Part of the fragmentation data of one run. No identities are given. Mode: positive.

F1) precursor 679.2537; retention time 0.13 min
<peaks>
peak 365.1358 / 1000
peak 337.1047 / 532
peak 366.1395 / 245
peak 338.1075 / 115
</peaks>

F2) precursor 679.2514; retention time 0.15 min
<peaks>
peak 365.1356 / 1000
peak 337.1053 / 532
peak 366.1398 / 236
peak 338.1069 / 97
</peaks>

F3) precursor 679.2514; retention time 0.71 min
<peaks>
peak 365.1358 / 1000
peak 337.1044 / 419
peak 366.1405 / 277
peak 338.1087 / 92
</peaks>

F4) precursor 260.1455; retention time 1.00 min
<peaks>
peak 171.0858 / 1000
peak 180.0905 / 525
peak 217.0750 / 519
peak 118.0469 / 200
peak 199.0643 / 196
peak 144.0617 / 192
peak 162.0814 / 150
peak 125.0959 / 122
peak 151.0690 / 109
peak 127.0520 / 106
peak 143.1053 / 80
peak 235.0872 / 79
peak 107.0843 / 66
peak 173.0487 / 53
peak 191.0587 / 50
peak 145.0178 / 46
peak 105.0326 / 46
peak 181.0524 / 45
peak 159.0322 / 40
</peaks>

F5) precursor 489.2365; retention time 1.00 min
<peaks>
peak 329.1268 / 1000
peak 311.1167 / 322
peak 205.0385 / 274
peak 187.0278 / 182
peak 217.0741 / 178
peak 330.1306 / 173
peak 312.1180 / 106
peak 223.0490 / 65
peak 171.0878 / 58
peak 169.0169 / 49
peak 199.0641 / 48
peak 235.0860 / 48
</peaks>

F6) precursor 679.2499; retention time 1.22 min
<peaks>
peak 365.1356 / 1000
peak 337.1051 / 487
peak 366.1380 / 246
peak 338.1074 / 130
</peaks>

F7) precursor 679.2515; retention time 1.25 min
<peaks>
peak 365.1353 / 1000
peak 337.1050 / 528
peak 366.1395 / 211
peak 338.1062 / 73
</peaks>

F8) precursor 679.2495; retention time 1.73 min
<peaks>
peak 365.1353 / 1000
peak 337.1037 / 493
peak 366.1389 / 250
peak 338.1075 / 71
peak 367.1403 / 43
</peaks>

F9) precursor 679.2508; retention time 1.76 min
<peaks>
peak 365.1350 / 1000
peak 337.1038 / 502
peak 366.1399 / 204
peak 338.1081 / 126
</peaks>

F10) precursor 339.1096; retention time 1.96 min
<peaks>
peak 337.1045 / 1000
peak 105.0332 / 310
peak 163.0753 / 220
peak 235.0485 / 65
peak 197.0105 / 45
peak 215.0269 / 40
</peaks>

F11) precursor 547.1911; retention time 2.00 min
<peaks>
peak 337.1046 / 1000
peak 338.1075 / 267
peak 233.0782 / 106
</peaks>

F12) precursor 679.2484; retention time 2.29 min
<peaks>
peak 365.1351 / 1000
peak 337.1034 / 526
peak 366.1380 / 242
peak 338.1065 / 111
</peaks>

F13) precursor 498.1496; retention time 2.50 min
<peaks>
peak 185.0802 / 1000
peak 153.0543 / 185
peak 209.0822 / 116
peak 186.0836 / 85
peak 197.0802 / 79
peak 227.0896 / 76
peak 154.0611 / 75
peak 170.0578 / 62
peak 194.0577 / 47
peak 115.0380 / 46
peak 133.0481 / 42
peak 263.0894 / 42
peak 317.0841 / 41
</peaks>

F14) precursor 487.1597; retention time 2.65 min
<peaks>
peak 301.0721 / 1000
peak 209.0780 / 433
peak 302.0733 / 127
peak 303.0671 / 62
peak 210.0804 / 46
</peaks>

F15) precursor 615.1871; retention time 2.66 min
<peaks>
peak 337.1037 / 1000
peak 338.1065 / 200
peak 301.0725 / 125
</peaks>

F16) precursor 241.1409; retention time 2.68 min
<peaks>
peak 126.0542 / 1000
peak 241.1388 / 308
peak 105.0321 / 233
peak 111.0303 / 132
peak 127.0570 / 111
peak 95.0479 / 100
peak 105.0705 / 91
peak 215.0217 / 91
peak 99.0426 / 87
peak 197.0103 / 85
peak 217.0749 / 73
peak 149.0972 / 68
peak 207.0335 / 59
peak 159.0372 / 56
</peaks>

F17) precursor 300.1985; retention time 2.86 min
<peaks>
peak 202.1067 / 1000
peak 143.0938 / 931
peak 216.1225 / 812
peak 159.0645 / 674
peak 145.0498 / 604
peak 123.1157 / 453
peak 245.1491 / 401
peak 227.1387 / 255
peak 99.0426 / 225
peak 115.0381 / 210
peak 81.0717 / 209
peak 84.0803 / 173
peak 102.0898 / 150
peak 85.0641 / 134
peak 169.0991 / 109
peak 203.1076 / 105
peak 115.0665 / 103
peak 126.0531 / 88
peak 250.1549 / 81
peak 170.0799 / 81
peak 160.0693 / 73
peak 215.0166 / 70
peak 242.1377 / 69
peak 105.0339 / 65
peak 162.0764 / 65
peak 181.0464 / 62
peak 165.1078 / 56
peak 101.0216 / 56
peak 95.0849 / 55
peak 156.1016 / 55
peak 228.1394 / 55
peak 246.1510 / 52
peak 135.0813 / 49
peak 95.0468 / 48
peak 137.0551 / 47
peak 139.0401 / 45
</peaks>

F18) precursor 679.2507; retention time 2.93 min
<peaks>
peak 365.1349 / 1000
peak 337.1039 / 508
peak 366.1381 / 242
peak 338.1058 / 108
</peaks>

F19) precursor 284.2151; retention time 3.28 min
<peaks>
peak 70.0648 / 1000
peak 112.0865 / 311
peak 181.0498 / 176
peak 123.0423 / 61
peak 237.0249 / 49
peak 71.0678 / 44
</peaks>

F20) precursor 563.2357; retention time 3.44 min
<peaks>
peak 319.1055 / 1000
peak 301.0955 / 362
peak 263.0804 / 242
peak 320.1096 / 143
peak 245.0693 / 124
peak 563.2366 / 80
peak 267.1565 / 70
peak 247.0939 / 68
peak 302.0997 / 53
</peaks>

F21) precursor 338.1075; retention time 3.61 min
<peaks>
peak 338.1028 / 1000
peak 167.0683 / 825
peak 249.1473 / 420
peak 105.0297 / 332
peak 181.0484 / 330
peak 336.1853 / 307
peak 137.0979 / 290
peak 187.0737 / 287
peak 125.0609 / 270
peak 145.1020 / 237
peak 239.0226 / 231
peak 107.0489 / 223
</peaks>

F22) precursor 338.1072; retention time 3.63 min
<peaks>
peak 338.1087 / 1000
peak 267.1507 / 494
peak 170.0591 / 408
peak 336.2149 / 370
peak 167.0705 / 302
peak 123.0455 / 281
peak 181.0845 / 275
peak 179.0033 / 269
peak 163.0766 / 263
peak 318.2007 / 257
peak 111.0802 / 243
peak 126.0566 / 243
peak 149.0581 / 240
peak 191.1081 / 237
peak 95.0855 / 231
peak 165.0921 / 231
peak 249.1413 / 231
peak 258.0807 / 225
</peaks>

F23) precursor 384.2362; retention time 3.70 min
<peaks>
peak 282.0833 / 1000
peak 105.0329 / 823
peak 149.0603 / 694
peak 285.0653 / 648
peak 215.0222 / 604
peak 267.0532 / 444
peak 197.0126 / 363
peak 179.0005 / 167
peak 181.0390 / 165
peak 185.0818 / 130
peak 371.0801 / 125
peak 249.0428 / 103
peak 160.9888 / 99
peak 286.0657 / 91
peak 281.1201 / 83
peak 106.0363 / 65
peak 163.0274 / 65
peak 137.0580 / 63
peak 95.0497 / 59
peak 230.0670 / 57
peak 372.0830 / 51
peak 97.0633 / 51
peak 180.0947 / 49
peak 109.0658 / 48
peak 283.0237 / 48
peak 221.0677 / 46
peak 150.0644 / 46
peak 268.0611 / 45
peak 230.0957 / 44
</peaks>

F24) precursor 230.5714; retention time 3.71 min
<peaks>
peak 105.0334 / 1000
peak 215.0222 / 990
peak 197.0119 / 701
peak 149.0596 / 448
peak 179.0012 / 365
peak 160.9905 / 186
peak 95.0485 / 132
peak 106.0372 / 93
peak 77.0383 / 88
peak 216.0263 / 82
peak 150.0628 / 81
peak 163.0281 / 65
peak 198.0156 / 56
peak 181.0380 / 45
</peaks>

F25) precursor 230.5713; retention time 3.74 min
<peaks>
peak 105.0333 / 1000
peak 215.0220 / 962
peak 197.0119 / 593
peak 149.0593 / 383
peak 179.0010 / 346
peak 160.9903 / 182
peak 95.0488 / 129
peak 106.0355 / 100
peak 77.0384 / 84
peak 216.0258 / 77
peak 163.0269 / 65
peak 150.0626 / 60
peak 198.0165 / 48
peak 181.0385 / 43
peak 119.0009 / 40
</peaks>

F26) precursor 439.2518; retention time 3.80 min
<peaks>
peak 233.0778 / 1000
peak 437.2510 / 173
peak 301.0952 / 150
peak 231.0982 / 83
peak 149.0592 / 72
peak 234.0815 / 60
peak 105.0330 / 55
peak 247.0857 / 55
peak 133.0839 / 50
peak 215.0237 / 46
peak 319.1056 / 42
peak 181.0497 / 41
</peaks>

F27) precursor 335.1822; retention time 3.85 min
<peaks>
peak 335.1819 / 1000
peak 149.0592 / 938
peak 215.0219 / 493
peak 150.0628 / 446
peak 105.0327 / 323
peak 333.0632 / 201
peak 197.0128 / 198
peak 106.0356 / 163
peak 209.0707 / 117
peak 179.0009 / 113
peak 333.1684 / 103
peak 267.0545 / 93
peak 151.0663 / 86
peak 221.0783 / 84
peak 235.0920 / 72
peak 160.9895 / 62
peak 285.0653 / 61
peak 313.0576 / 51
peak 216.0250 / 50
peak 137.0954 / 48
peak 123.0787 / 48
peak 185.0517 / 47
peak 137.0567 / 45
peak 149.0957 / 44
peak 111.0816 / 41
peak 181.0495 / 39
peak 231.0931 / 39
peak 267.1582 / 39
</peaks>

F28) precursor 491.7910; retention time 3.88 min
<peaks>
peak 133.0849 / 1000
peak 89.0597 / 649
peak 177.1113 / 453
peak 144.0760 / 319
peak 281.1347 / 316
peak 105.0321 / 282
peak 233.0735 / 282
peak 249.1447 / 251
peak 149.0601 / 237
peak 301.0982 / 221
peak 263.1273 / 217
peak 265.1446 / 214
peak 218.1022 / 209
peak 285.0575 / 207
peak 161.0626 / 195
peak 215.0217 / 195
peak 267.1557 / 195
peak 303.0359 / 190
peak 267.0594 / 177
peak 125.0938 / 165
peak 197.0092 / 161
peak 333.0623 / 160
peak 221.1324 / 151
peak 453.1935 / 151
peak 262.1251 / 147
peak 279.0868 / 144
peak 87.0459 / 139
peak 489.2704 / 133
</peaks>

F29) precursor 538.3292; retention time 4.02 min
<peaks>
peak 261.0999 / 1000
peak 243.0903 / 447
peak 337.1033 / 253
peak 89.0580 / 194
peak 225.0794 / 140
peak 535.3007 / 138
peak 262.1044 / 113
peak 285.0626 / 110
peak 536.2910 / 103
peak 133.0858 / 96
peak 149.0596 / 96
peak 233.0794 / 86
peak 215.0221 / 84
peak 181.0461 / 80
peak 247.0824 / 79
peak 163.0765 / 77
peak 151.0394 / 72
peak 267.0543 / 68
peak 311.1218 / 67
peak 259.0813 / 66
peak 325.1965 / 66
peak 325.1015 / 65
peak 349.1571 / 65
peak 179.1169 / 63
peak 105.0299 / 59
peak 107.0480 / 58
peak 283.1306 / 57
peak 285.0924 / 57
peak 267.1297 / 56
peak 223.1317 / 53
peak 245.1192 / 53
</peaks>

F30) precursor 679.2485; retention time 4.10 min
<peaks>
peak 365.1352 / 1000
peak 337.1047 / 510
peak 366.1403 / 222
peak 338.1045 / 108
peak 363.1736 / 48
peak 181.0491 / 43
peak 365.1877 / 41
</peaks>

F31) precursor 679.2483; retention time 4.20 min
<peaks>
peak 365.1345 / 1000
peak 337.1039 / 601
peak 366.1393 / 240
peak 338.1049 / 87
peak 365.1909 / 72
peak 367.1421 / 40
</peaks>

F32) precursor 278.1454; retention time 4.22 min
<peaks>
peak 247.0851 / 1000
peak 221.1061 / 692
peak 265.0948 / 437
peak 203.0959 / 425
peak 155.1068 / 377
peak 229.0749 / 353
peak 248.0900 / 171
peak 219.0907 / 158
peak 95.0849 / 144
peak 137.0966 / 133
peak 185.0834 / 127
peak 109.1009 / 126
peak 201.0934 / 121
peak 167.0759 / 108
peak 211.0613 / 101
peak 175.0653 / 89
peak 222.1071 / 82
peak 215.0206 / 73
peak 151.0284 / 69
peak 210.0997 / 66
peak 193.0755 / 63
peak 109.0610 / 59
peak 115.0067 / 51
peak 95.0468 / 50
peak 230.0796 / 49
peak 105.0327 / 45
peak 127.1121 / 44
peak 266.0897 / 44
peak 142.0547 / 42
peak 85.0296 / 41
peak 183.0688 / 40
</peaks>

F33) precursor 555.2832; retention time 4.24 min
<peaks>
peak 247.0850 / 1000
peak 401.1842 / 621
peak 383.1736 / 502
peak 265.0956 / 428
peak 229.0738 / 266
peak 402.1882 / 116
peak 248.0895 / 113
peak 384.1756 / 99
peak 211.0651 / 67
peak 221.1057 / 52
peak 553.3049 / 49
</peaks>

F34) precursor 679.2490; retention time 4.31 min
<peaks>
peak 365.1349 / 1000
peak 337.1035 / 499
peak 366.1385 / 222
peak 338.1053 / 87
peak 335.1818 / 82
peak 351.2133 / 54
peak 365.1945 / 50
</peaks>

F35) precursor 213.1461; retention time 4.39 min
<peaks>
peak 105.0332 / 1000
peak 149.0588 / 520
peak 95.0485 / 177
peak 106.0373 / 104
peak 107.0856 / 81
peak 150.0620 / 57
peak 133.1014 / 49
</peaks>

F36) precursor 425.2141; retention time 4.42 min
<peaks>
peak 425.2144 / 1000
peak 423.2004 / 256
peak 180.9886 / 238
peak 423.2388 / 216
peak 423.2707 / 170
peak 209.0773 / 108
peak 152.9953 / 98
peak 215.0239 / 96
peak 351.2163 / 89
peak 105.0336 / 84
peak 107.0853 / 83
peak 245.1379 / 81
peak 227.1211 / 77
peak 153.0898 / 71
peak 231.0539 / 71
peak 197.0139 / 71
peak 97.0648 / 67
peak 149.0987 / 67
peak 163.0757 / 67
peak 217.1081 / 67
peak 109.0645 / 61
peak 151.1093 / 58
peak 95.0834 / 57
peak 125.0601 / 56
peak 221.1124 / 54
</peaks>

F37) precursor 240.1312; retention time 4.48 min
<peaks>
peak 105.0332 / 1000
peak 163.0751 / 206
peak 106.0362 / 105
peak 95.0487 / 58
</peaks>

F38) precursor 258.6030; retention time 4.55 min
<peaks>
peak 105.0330 / 1000
peak 215.0225 / 718
peak 197.0119 / 399
peak 163.0754 / 330
peak 179.0014 / 213
peak 106.0363 / 105
peak 160.9910 / 87
peak 95.0488 / 64
peak 164.0778 / 48
peak 216.0262 / 42
peak 77.0386 / 42
</peaks>

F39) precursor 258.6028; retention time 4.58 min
<peaks>
peak 105.0329 / 1000
peak 215.0224 / 482
peak 163.0759 / 324
peak 197.0121 / 307
peak 179.0007 / 184
peak 160.9907 / 68
peak 106.0371 / 68
peak 164.0769 / 56
peak 211.0292 / 40
</peaks>

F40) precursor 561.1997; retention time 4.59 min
<peaks>
peak 323.0803 / 1000
peak 341.0903 / 673
peak 215.0226 / 456
peak 313.0952 / 418
peak 295.0860 / 312
peak 197.0117 / 207
peak 324.0836 / 144
peak 179.0022 / 139
peak 261.1096 / 114
peak 323.1860 / 97
peak 314.0968 / 91
peak 321.1671 / 84
peak 255.0532 / 81
peak 342.0941 / 79
peak 277.0744 / 58
peak 233.0320 / 57
peak 323.1526 / 57
peak 296.0882 / 57
peak 160.9909 / 47
peak 337.1067 / 45
peak 262.1130 / 42
</peaks>

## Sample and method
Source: Homo sapiens
Acquired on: maXis
Preparation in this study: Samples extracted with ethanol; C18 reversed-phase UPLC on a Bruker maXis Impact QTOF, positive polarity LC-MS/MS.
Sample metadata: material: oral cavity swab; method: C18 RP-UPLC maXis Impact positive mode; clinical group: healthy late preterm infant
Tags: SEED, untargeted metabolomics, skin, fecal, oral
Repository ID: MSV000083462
